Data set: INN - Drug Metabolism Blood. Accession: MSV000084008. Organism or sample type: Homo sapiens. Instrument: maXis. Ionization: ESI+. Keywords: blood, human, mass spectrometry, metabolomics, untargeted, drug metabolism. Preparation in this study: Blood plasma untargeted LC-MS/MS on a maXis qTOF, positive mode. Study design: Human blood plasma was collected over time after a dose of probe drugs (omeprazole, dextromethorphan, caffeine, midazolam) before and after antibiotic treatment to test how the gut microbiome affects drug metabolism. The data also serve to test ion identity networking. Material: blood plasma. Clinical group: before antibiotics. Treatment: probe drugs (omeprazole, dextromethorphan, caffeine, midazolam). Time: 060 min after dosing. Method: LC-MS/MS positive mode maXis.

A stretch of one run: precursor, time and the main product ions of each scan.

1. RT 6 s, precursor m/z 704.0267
269.9957 : 5 / 354.9110 : 4
448.8368 : 4 / 472.8320 : 3
486.7531 : 4 / 486.8719 : 5
491.4559 : 3 / 500.8065 : 4
582.0353 : 4 / 591.9050 : 4
595.0890 : 6 / 622.8016 : 6
637.7231 : 4 / 644.0121 : 100
645.0143 : 13 / 646.0112 : 9
659.5397 : 5

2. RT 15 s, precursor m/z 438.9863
80.9478 : 35 / 82.9430 : 6
136.0474 : 4 / 138.9093 : 4
140.9024 : 7 / 161.0327 : 3
191.0439 : 5 / 196.8668 : 5
198.8650 : 13 / 203.0478 : 4
206.8984 : 3 / 207.0183 : 6
214.8931 : 5 / 219.9947 : 3
222.8873 : 6 / 255.0488 : 7
256.8217 : 20 / 258.8168 : 6
258.9817 : 3 / 261.0129 : 5
279.0459 : 4 / 293.1010 : 6
334.9500 : 3 / 335.0210 : 4
359.0418 : 5 / 381.0248 : 36
403.0089 : 100 / 404.0185 : 18

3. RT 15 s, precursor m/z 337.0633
96.9223 : 1 / 132.0035 : 3
138.0524 : 2 / 146.0243 : 1
147.0222 : 1 / 154.8833 : 1
156.8761 : 1 / 160.0343 : 1
162.0495 : 1 / 164.0278 : 1
175.0454 : 2 / 178.0103 : 2
180.9071 : 1 / 182.0408 : 1
189.0602 : 1 / 203.0768 : 5
204.0261 : 9 / 205.0326 : 1
217.0573 : 4 / 221.0539 : 1
221.0902 : 1 / 233.0513 : 4
247.0678 : 3 / 261.0446 : 2
277.0436 : 1 / 279.0573 : 10
280.0553 : 1 / 337.0631 : 100

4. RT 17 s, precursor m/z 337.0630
104.9917 : 1 / 132.0036 : 1
138.0537 : 2 / 146.0183 : 2
160.0345 : 1 / 175.0469 : 1
178.0081 : 1 / 178.1196 : 1
182.0415 : 1 / 186.9113 : 1
203.0739 : 4 / 204.0266 : 11
205.0284 : 1 / 217.0590 : 1
221.0911 : 1 / 233.0501 : 2
240.0828 : 1 / 247.0659 : 2
261.0429 : 1 / 275.0653 : 1
279.0562 : 9 / 280.0587 : 1
293.0749 : 1 / 337.0636 : 100

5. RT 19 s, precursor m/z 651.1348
269.0522 : 4 / 315.0814 : 100
316.0865 : 8 / 317.0804 : 3
359.0430 : 47 / 360.0499 : 9
651.1328 : 33

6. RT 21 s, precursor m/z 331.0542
102.9977 : 5 / 124.0072 : 3
125.1121 : 4 / 128.0038 : 5
158.9809 : 5 / 160.0277 : 4
164.0041 : 3 / 164.9288 : 5
167.0489 : 3 / 181.0649 : 3
203.0517 : 7 / 207.0376 : 5
217.0532 : 3 / 225.0173 : 3
225.0543 : 7 / 243.0639 : 11
251.0395 : 4 / 252.0452 : 4
269.0361 : 5 / 270.0414 : 3
271.0529 : 4 / 279.0863 : 3
287.0603 : 16 / 288.0679 : 3
305.0686 : 16 / 306.0674 : 4
329.2007 : 4 / 331.0553 : 100

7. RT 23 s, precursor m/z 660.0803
213.9894 : 6 / 224.0200 : 11
281.0288 : 10 / 315.0454 : 7
315.0802 : 100 / 315.1794 : 5
316.0927 : 7 / 317.0812 : 8
337.0490 : 5 / 346.0163 : 7
353.0336 : 7 / 369.0043 : 25
369.9927 : 6 / 382.0259 : 6
458.0765 : 7 / 470.0470 : 7
472.9706 : 4 / 509.0938 : 8
526.0766 : 6 / 528.0575 : 5
530.0439 : 6 / 546.0421 : 6
546.1047 : 5 / 547.0099 : 9
557.3484 : 4 / 565.0266 : 8
627.9988 : 6 / 632.0583 : 5

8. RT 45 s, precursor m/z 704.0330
518.0066 : 5 / 578.7001 : 8
596.7890 : 5 / 603.3378 : 5
607.4994 : 6 / 633.4722 : 4
644.0062 : 100 / 644.2408 : 5
644.7755 : 4 / 644.8870 : 5
644.9763 : 11 / 645.0141 : 19

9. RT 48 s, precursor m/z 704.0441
135.0047 : 4 / 375.0177 : 3
476.8992 : 4 / 644.0090 : 100
645.0089 : 13

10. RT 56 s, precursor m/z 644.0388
83.0226 : 64 / 214.8591 : 100
271.0729 : 69 / 294.8774 : 62
301.9689 : 97 / 382.8350 : 44
448.8100 : 72 / 458.8401 : 49
493.5196 : 92 / 500.8207 : 67
513.8972 : 64 / 515.7817 : 56
520.0008 : 74 / 533.5367 : 95
555.7579 : 79 / 586.7186 : 100
641.6035 : 59 / 642.2524 : 44

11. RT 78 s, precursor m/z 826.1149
173.9878 : 4 / 188.0728 : 16
189.0766 : 5 / 203.0526 : 7
205.0947 : 11 / 206.1027 : 7
211.0982 : 7 / 216.1009 : 7
249.0586 : 8 / 250.0636 : 6
398.9704 : 4 / 413.9816 : 4
416.0528 : 3 / 444.8630 : 4
468.0195 : 6 / 498.8233 : 3
540.0007 : 10 / 598.8954 : 4
622.0294 : 100 / 623.0247 : 16
623.2103 : 3 / 624.0231 : 4
625.8489 : 4 / 683.8546 : 6
718.5834 : 5 / 765.8967 : 5
766.3931 : 6 / 823.8964 : 6

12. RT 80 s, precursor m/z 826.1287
112.1398 : 3 / 175.0349 : 9
188.0665 : 12 / 189.0773 : 8
205.0997 : 21 / 206.0904 : 6
249.0647 : 5 / 342.8567 : 4
504.9897 : 3 / 540.0085 : 5
622.0261 : 100 / 623.0231 : 22
624.0197 : 6 / 655.8838 : 6

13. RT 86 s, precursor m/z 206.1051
118.0646 : 4 / 132.0793 : 3
144.0804 : 9 / 146.0607 : 30
159.0932 : 10 / 170.0565 : 4
188.0719 : 100 / 189.0755 : 18

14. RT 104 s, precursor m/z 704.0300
132.9875 : 5 / 545.0390 : 3
643.9175 : 3 / 644.0117 : 100
645.0137 : 11

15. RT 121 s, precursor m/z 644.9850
82.9468 : 100 / 140.9582 : 95
253.7166 : 68 / 396.9988 : 57
448.8638 : 54 / 463.8610 : 49
512.8373 : 65 / 547.0473 : 46
554.6610 : 89 / 575.8255 : 43
580.2527 : 46 / 625.1533 : 59

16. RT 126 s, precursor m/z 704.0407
84.9115 : 4 / 398.8151 : 5
476.7897 : 5 / 502.9310 : 8
558.8636 : 5 / 624.7799 : 5
643.9418 : 10 / 644.0117 : 100
644.9509 : 6 / 645.0114 : 16
645.9860 : 4 / 646.0350 : 4
650.0037 : 4 / 680.8962 : 5

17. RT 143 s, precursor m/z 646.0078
129.1015 : 8 / 179.0681 : 4
208.9060 : 8 / 334.8806 : 3
334.9156 : 6 / 372.9857 : 5
374.9157 : 3 / 400.8862 : 4
403.0176 : 4 / 403.1331 : 8
434.9657 : 5 / 454.8416 : 4
464.8998 : 4 / 504.9020 : 6
509.7342 : 5 / 518.7296 : 7
543.1730 : 7 / 559.8358 : 8
565.0988 : 4 / 579.0085 : 4
610.1495 : 5 / 621.2933 : 6
622.0365 : 6 / 642.5671 : 4
643.7904 : 7 / 643.8998 : 11
643.9568 : 9 / 644.0063 : 100

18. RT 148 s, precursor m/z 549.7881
110.0695 : 27 / 170.0658 : 11
194.9455 : 9 / 203.0641 : 10
203.9134 : 6 / 232.9993 : 11
271.1758 : 6 / 273.0024 : 6
279.1766 : 10 / 296.1587 : 10
314.9923 : 6 / 324.1525 : 8
334.9490 : 14 / 350.9952 : 7
357.1443 : 8 / 364.0437 : 6
393.0903 : 6 / 411.1852 : 6
435.1860 : 13 / 480.9933 : 11
482.2560 : 9 / 486.7588 : 14
489.2656 : 9 / 502.2755 : 12
506.0203 : 8 / 524.0511 : 6
547.3254 : 8 / 549.7933 : 100

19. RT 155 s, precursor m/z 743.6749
125.0702 : 5 / 144.0607 : 5
162.0504 : 5 / 197.0230 : 6
222.1206 : 6 / 240.1301 : 10
266.9745 : 6 / 268.1323 : 6
317.1124 : 5 / 359.1414 : 5
382.1768 : 11 / 407.0411 : 5
430.8741 : 6 / 484.8292 : 5
577.2173 : 6 / 578.3156 : 7
643.0966 : 5 / 644.0112 : 8
648.9617 : 5 / 680.3387 : 9
681.3575 : 7 / 687.3487 : 5
735.8665 : 6 / 737.3300 : 6
737.6646 : 8 / 737.9909 : 6
741.3311 : 5 / 743.6770 : 100

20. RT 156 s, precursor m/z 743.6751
83.0230 : 12 / 98.0295 : 15
175.0387 : 13 / 230.0804 : 10
319.6738 : 11 / 373.1255 : 9
382.1668 : 10 / 383.1648 : 15
396.8715 : 9 / 452.1849 : 9
490.9013 : 12 / 560.5861 : 12
600.7619 : 9 / 619.0920 : 10
637.9192 : 10 / 643.9368 : 10
643.9927 : 9 / 652.8784 : 11
656.8530 : 10 / 674.7685 : 9
677.9811 : 12 / 680.8349 : 25
681.3579 : 14 / 682.6658 : 10
698.0581 : 15 / 735.5169 : 11
738.3420 : 10 / 743.6749 : 100

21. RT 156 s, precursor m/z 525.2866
202.1286 : 9 / 272.0836 : 5
302.1180 : 6 / 322.8109 : 8
323.9085 : 4 / 331.1140 : 5
337.9088 : 8 / 341.1151 : 8
361.6689 : 7 / 372.3780 : 4
406.0472 : 7 / 407.0881 : 8
439.8022 : 8 / 441.2172 : 4
458.8890 : 4 / 480.9373 : 4
510.2379 : 7 / 523.2456 : 11
525.2877 : 100

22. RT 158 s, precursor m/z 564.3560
89.0574 : 23 / 133.0878 : 35
177.1086 : 44 / 179.1209 : 18
187.0776 : 20 / 189.0415 : 28
260.9421 : 29 / 298.9861 : 17
319.9398 : 22 / 352.9088 : 26
373.2261 : 22 / 416.9683 : 19
426.0262 : 15 / 428.8322 : 18
436.8811 : 36 / 450.0176 : 25
478.9023 : 25 / 503.9653 : 34
540.8725 : 25 / 543.3461 : 21
547.3362 : 100 / 549.3672 : 38

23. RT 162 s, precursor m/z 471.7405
86.0621 : 37 / 86.0945 : 86
132.1026 : 60 / 156.0037 : 55
158.0556 : 32 / 159.0929 : 100
166.0710 : 39 / 176.1070 : 26
197.0207 : 45 / 202.1314 : 30
246.1779 : 40 / 277.0403 : 22
289.0949 : 23 / 323.0538 : 30
325.1507 : 35 / 326.0303 : 24
327.0443 : 32 / 350.1482 : 30
392.9719 : 27 / 429.0886 : 32
430.0458 : 29 / 431.0334 : 43
435.3347 : 22 / 453.3636 : 30
466.2080 : 22 / 469.2439 : 21

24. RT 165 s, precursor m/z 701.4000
80.9459 : 6 / 118.9751 : 4
181.0243 : 8 / 226.9550 : 8
278.9691 : 5 / 357.9502 : 6
386.6999 : 4 / 390.9021 : 5
497.0336 : 4 / 531.1978 : 6
540.8516 : 5 / 548.6707 : 4
568.9286 : 4 / 576.9979 : 4
582.0640 : 6 / 598.8341 : 4
602.0195 : 4 / 637.8737 : 6
639.3509 : 5 / 642.0223 : 4
642.9052 : 6 / 643.9506 : 7
644.0106 : 98 / 645.0087 : 10
646.0056 : 4 / 683.4094 : 4
699.4362 : 7 / 701.3937 : 100

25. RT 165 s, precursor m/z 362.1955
99.0103 : 12 / 159.0843 : 11
159.1130 : 37 / 164.9970 : 7
199.0785 : 11 / 201.1266 : 19
221.0155 : 11 / 262.9693 : 11
266.9277 : 8 / 285.1451 : 9
323.2321 : 9 / 323.9820 : 8
341.9357 : 9 / 362.1944 : 100

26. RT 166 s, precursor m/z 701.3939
83.0190 : 10 / 135.0032 : 8
226.8974 : 10 / 309.2062 : 10
353.0405 : 5 / 377.8459 : 9
410.8796 : 9 / 452.1073 : 9
482.8577 : 6 / 497.7186 : 8
504.6944 : 5 / 508.0558 : 5
527.6577 : 5 / 557.8200 : 6
559.8975 : 6 / 569.7947 : 8
571.0901 : 11 / 601.4509 : 10
612.8021 : 5 / 628.6758 : 6
637.0026 : 9 / 637.9830 : 9
644.0129 : 100 / 644.1048 : 7
661.0704 : 6 / 697.6811 : 5
698.7437 : 14 / 701.4006 : 67

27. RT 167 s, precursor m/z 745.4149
182.8909 : 9 / 203.0575 : 8
232.8979 : 8 / 262.9318 : 8
265.8141 : 8 / 268.1041 : 12
393.8535 : 7 / 397.9391 : 6
460.8969 : 5 / 467.8504 : 6
486.8088 : 5 / 523.8612 : 11
530.1974 : 10 / 547.2438 : 9
550.8345 : 8 / 562.8563 : 6
582.7606 : 6 / 585.9632 : 8
588.7975 : 7 / 622.0801 : 9
626.7286 : 7 / 644.0139 : 8
705.2409 : 8 / 741.4613 : 9
745.4231 : 100

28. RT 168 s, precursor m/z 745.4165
124.0408 : 6 / 125.0378 : 8
230.1145 : 5 / 296.9366 : 5
298.1484 : 5 / 312.8719 : 7
327.2057 : 6 / 434.8966 : 5
570.8547 : 4 / 592.9935 : 8
616.2185 : 5 / 623.2079 : 7
625.1729 : 7 / 626.9996 : 6
634.3248 : 9 / 636.8479 : 5
640.3355 : 11 / 644.0036 : 16
644.7065 : 7 / 644.9655 : 5
659.0620 : 5 / 662.7904 : 5
695.9473 : 5 / 708.8678 : 6
714.4445 : 6 / 742.4716 : 7
743.4081 : 9 / 745.4229 : 100

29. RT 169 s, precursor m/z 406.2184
80.9478 : 8 / 112.9900 : 8
262.8498 : 7 / 315.1351 : 7
317.0320 : 7 / 324.0453 : 9
347.1445 : 11 / 403.6912 : 8
406.2194 : 100

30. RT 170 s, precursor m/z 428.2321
113.0215 : 8 / 162.0578 : 7
191.1075 : 7 / 225.1481 : 5
226.9825 : 8 / 298.9383 : 4
303.1750 : 11 / 312.9798 : 5
324.9216 : 5 / 332.0493 : 6
336.3761 : 8 / 344.8969 : 6
353.0500 : 7 / 372.8392 : 4
383.9398 : 6 / 428.2322 : 100

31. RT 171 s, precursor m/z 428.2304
120.0792 : 7 / 126.0714 : 10
133.0860 : 8 / 135.1017 : 8
140.0695 : 5 / 144.0780 : 7
152.9883 : 5 / 159.1144 : 7
232.9663 : 6 / 249.0766 : 6
251.1338 : 7 / 255.1253 : 8
258.9413 : 6 / 283.1757 : 6
300.0026 : 6 / 302.9251 : 10
326.8862 : 6 / 326.9908 : 4
354.9802 : 7 / 390.0219 : 4
402.9649 : 7 / 403.0937 : 7
425.7339 : 6 / 428.2308 : 100

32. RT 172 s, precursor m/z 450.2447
99.9873 : 4 / 107.0494 : 6
233.0693 : 6 / 256.0392 : 3
256.8248 : 5 / 265.1389 : 4
268.0049 : 5 / 281.1154 : 5
293.0768 : 3 / 294.0702 : 3
308.8109 : 5 / 311.0890 : 6
315.1937 : 5 / 324.8887 : 3
330.1750 : 3 / 331.1085 : 6
335.0957 : 4 / 339.0907 : 6
341.2339 : 7 / 367.8516 : 3
386.9926 : 4 / 392.0861 : 3
393.9334 : 3 / 405.9977 : 4
446.8224 : 4 / 447.7360 : 4
448.7347 : 6 / 450.2463 : 100

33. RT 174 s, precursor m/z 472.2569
181.0077 : 6 / 206.9296 : 6
215.1834 : 4 / 232.1317 : 3
251.0799 : 7 / 276.0338 : 3
281.1205 : 4 / 316.8441 : 5
322.7445 : 4 / 328.8959 : 4
356.8721 : 4 / 375.9533 : 8
397.9381 : 5 / 405.0026 : 5
413.2580 : 6 / 422.1084 : 6
427.0127 : 4 / 438.2420 : 3
447.1541 : 5 / 472.2619 : 100

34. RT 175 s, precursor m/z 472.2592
133.0864 : 16 / 177.0142 : 6
182.9733 : 5 / 214.9227 : 8
242.1212 : 7 / 293.1835 : 6
313.1990 : 6 / 336.9075 : 8
336.9597 : 7 / 339.1873 : 7
353.2266 : 5 / 361.9833 : 4
367.1000 : 6 / 401.9854 : 6
417.2050 : 4 / 432.2192 : 7
447.0005 : 5 / 448.8846 : 5
455.0343 : 8 / 461.2610 : 6
466.1457 : 9 / 472.2588 : 100

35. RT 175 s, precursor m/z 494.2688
166.0919 : 22 / 171.0651 : 7
246.0472 : 9 / 248.8235 : 8
274.1258 : 8 / 280.8896 : 13
292.8965 : 6 / 303.1195 : 6
312.1010 : 6 / 318.2567 : 10
321.1111 : 9 / 336.9020 : 10
340.9274 : 6 / 422.9794 : 10
428.9210 : 8 / 444.9194 : 8
455.0099 : 9 / 468.1100 : 8
469.9798 : 6 / 491.7433 : 9
494.2665 : 100

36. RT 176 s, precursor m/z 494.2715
107.0520 : 11 / 133.0878 : 5
144.0787 : 8 / 210.1173 : 8
234.9393 : 5 / 283.1782 : 8
292.0169 : 4 / 300.9436 : 7
329.9821 : 7 / 337.0255 : 9
358.9259 : 9 / 360.4339 : 7
374.8785 : 6 / 410.8610 : 5
421.2295 : 7 / 438.9766 : 9
439.1189 : 7 / 441.0813 : 8
455.1503 : 7 / 457.1026 : 7
494.2714 : 100

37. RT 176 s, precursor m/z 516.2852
89.0593 : 9 / 218.9579 : 6
324.0686 : 12 / 337.0967 : 4
343.0818 : 8 / 355.0981 : 5
360.8724 : 10 / 371.7464 : 4
402.7322 : 6 / 413.0489 : 6
419.9104 : 9 / 424.1408 : 7
436.9720 : 5 / 447.2041 : 9
449.6639 : 6 / 493.9857 : 5
516.2820 : 100

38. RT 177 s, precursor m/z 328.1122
89.0610 : 11 / 161.0946 : 7
212.8675 : 8 / 236.9838 : 10
240.2227 : 8 / 262.9278 : 7
282.0691 : 7 / 295.1555 : 7
309.1752 : 11 / 309.2247 : 9
313.0840 : 10 / 328.1132 : 100

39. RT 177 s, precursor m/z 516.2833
118.9849 : 9 / 133.0866 : 16
202.1181 : 9 / 205.0939 : 6
219.0977 : 6 / 234.0812 : 8
245.0742 : 11 / 263.0859 : 7
283.1034 : 16 / 297.0660 : 9
308.0696 : 12 / 325.0815 : 9
331.0133 : 8 / 342.0857 : 10
352.1801 : 9 / 375.9655 : 8
380.1686 : 11 / 403.1424 : 9
443.4612 : 7 / 447.0406 : 6
453.4546 : 8 / 454.2165 : 6
468.8534 : 9 / 471.6813 : 7
475.0170 : 11 / 475.1041 : 13
514.3060 : 14 / 516.2838 : 100

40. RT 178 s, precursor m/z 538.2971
177.1242 : 7 / 183.9531 : 7
230.9133 : 6 / 233.1344 : 9
266.9642 : 6 / 294.8867 : 4
324.8324 : 9 / 338.8979 : 6
338.9498 : 5 / 350.8715 : 4
361.1567 : 4 / 374.8250 : 9
381.1164 : 6 / 406.4813 : 4
410.8623 : 7 / 421.1562 : 9
434.9556 : 4 / 436.7209 : 4
442.9308 : 9 / 448.9470 : 6
453.8820 : 4 / 455.0356 : 4
465.8426 : 6 / 476.4456 : 4
492.2069 : 9 / 496.0907 : 6
498.8362 : 6 / 538.2954 : 100

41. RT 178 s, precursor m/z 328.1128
194.8658 : 6 / 244.7945 : 4
255.1148 : 13 / 270.1375 : 7
298.0591 : 6 / 312.0861 : 9
323.1648 : 8 / 328.1161 : 100

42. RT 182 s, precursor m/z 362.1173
149.0694 : 14 / 150.0924 : 18
168.1033 : 21 / 175.0339 : 5
195.0215 : 7 / 200.8489 : 4
231.0024 : 4 / 241.1752 : 5
266.1225 : 4 / 268.9625 : 6
275.0654 : 7 / 283.1322 : 3
284.8720 : 4 / 298.1609 : 20
299.1693 : 4 / 300.0516 : 6
302.9651 : 3 / 350.0262 : 8
359.8804 : 4 / 360.2471 : 3
362.1221 : 100

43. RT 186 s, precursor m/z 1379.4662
138.0575 : 72 / 144.0670 : 34
168.0678 : 36 / 204.0869 : 81
274.0940 : 100 / 292.1054 : 74
366.1390 : 91 / 832.5165 : 21
944.9640 : 24 / 1242.0896 : 28
1269.4656 : 24 / 1287.2762 : 27
1290.6376 : 22 / 1301.6084 : 22
1333.9125 : 29 / 1352.4604 : 23
1360.0675 : 21 / 1362.9115 : 25
1363.9644 : 28 / 1365.0359 : 28
1368.0724 : 28 / 1372.5977 : 22
1372.6825 : 24 / 1373.9650 : 33
1374.1108 : 29 / 1374.3931 : 47
1375.0498 : 22 / 1376.0527 : 22

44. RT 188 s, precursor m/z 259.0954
100.0955 : 7 / 185.0502 : 7
186.9206 : 5 / 203.0680 : 6
217.0481 : 4 / 220.0364 : 6
231.1015 : 4 / 249.0314 : 8
259.0962 : 100

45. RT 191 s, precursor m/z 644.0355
107.0840 : 36 / 158.0174 : 25
229.1277 : 61 / 283.0562 : 44
299.1507 : 58 / 345.0494 : 31
345.1639 : 36 / 428.2745 : 50
430.2718 : 37 / 430.3126 : 64
432.0139 : 47 / 442.7956 : 36
447.2849 : 31 / 472.3006 : 37
473.2867 : 27 / 513.1234 : 34
532.1642 : 34 / 533.2471 : 56
540.8131 : 34 / 542.1791 : 31
610.9095 : 28 / 613.3297 : 30
615.8238 : 27 / 616.2661 : 100
624.0083 : 39 / 640.9578 : 42

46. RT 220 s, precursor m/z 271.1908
84.9568 : 4 / 135.0457 : 4
159.0170 : 4 / 195.1406 : 7
205.1158 : 5 / 206.9309 : 4
240.2220 : 3 / 251.0968 : 4
269.2872 : 2 / 271.1883 : 100

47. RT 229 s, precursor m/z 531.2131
216.8370 : 2 / 261.2270 : 2
288.2070 : 2 / 296.9973 : 3
308.9602 : 2 / 309.1841 : 6
324.8872 : 2 / 337.3082 : 2
355.1871 : 27 / 356.1884 : 5
373.2176 : 2 / 389.3864 : 2
398.9225 : 2 / 414.2917 : 3
415.3034 : 2 / 417.1909 : 2
432.8685 : 2 / 455.9180 : 2
457.0752 : 2 / 459.0396 : 2
459.2567 : 2 / 464.1797 : 2
477.0784 : 2 / 485.2165 : 6
486.2250 : 2 / 513.2350 : 3
522.6522 : 2 / 531.2208 : 100

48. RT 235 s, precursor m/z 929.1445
84.0428 : 11 / 167.0360 : 9
168.0635 : 9 / 308.1285 : 100
309.1294 : 17 / 326.1336 : 12
327.1405 : 9 / 389.2238 : 10
437.1878 : 11 / 460.2648 : 10
551.3158 : 10 / 597.8254 : 9
640.9164 : 11 / 644.0134 : 59
645.0024 : 10 / 652.8598 : 9
669.2689 : 10 / 727.2932 : 11
769.8681 : 8 / 801.4090 : 10
852.6420 : 11 / 857.7748 : 9
866.6056 : 14 / 886.4885 : 18
901.2789 : 20 / 903.8823 : 10
906.1530 : 18 / 914.4490 : 10

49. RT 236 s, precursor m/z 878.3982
230.9502 : 3 / 308.1284 : 100
309.1286 : 28 / 310.1286 : 3
326.1388 : 10 / 446.2054 : 3
593.2678 : 27 / 594.2093 : 3
594.2695 : 6 / 829.9214 : 3
854.0259 : 5 / 854.1700 : 5
874.2206 : 5 / 875.2841 : 5

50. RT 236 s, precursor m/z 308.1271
160.9717 : 9 / 163.1598 : 4
204.0012 : 5 / 208.1697 : 11
225.1029 : 5 / 227.1427 : 5
238.9758 : 10 / 291.8874 : 9
292.2723 : 6 / 308.1298 : 100

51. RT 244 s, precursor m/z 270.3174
156.0072 : 8 / 184.2064 : 7
186.2257 : 14 / 191.0728 : 8
197.9844 : 5 / 251.1986 : 4
267.1123 : 6 / 270.3197 : 100
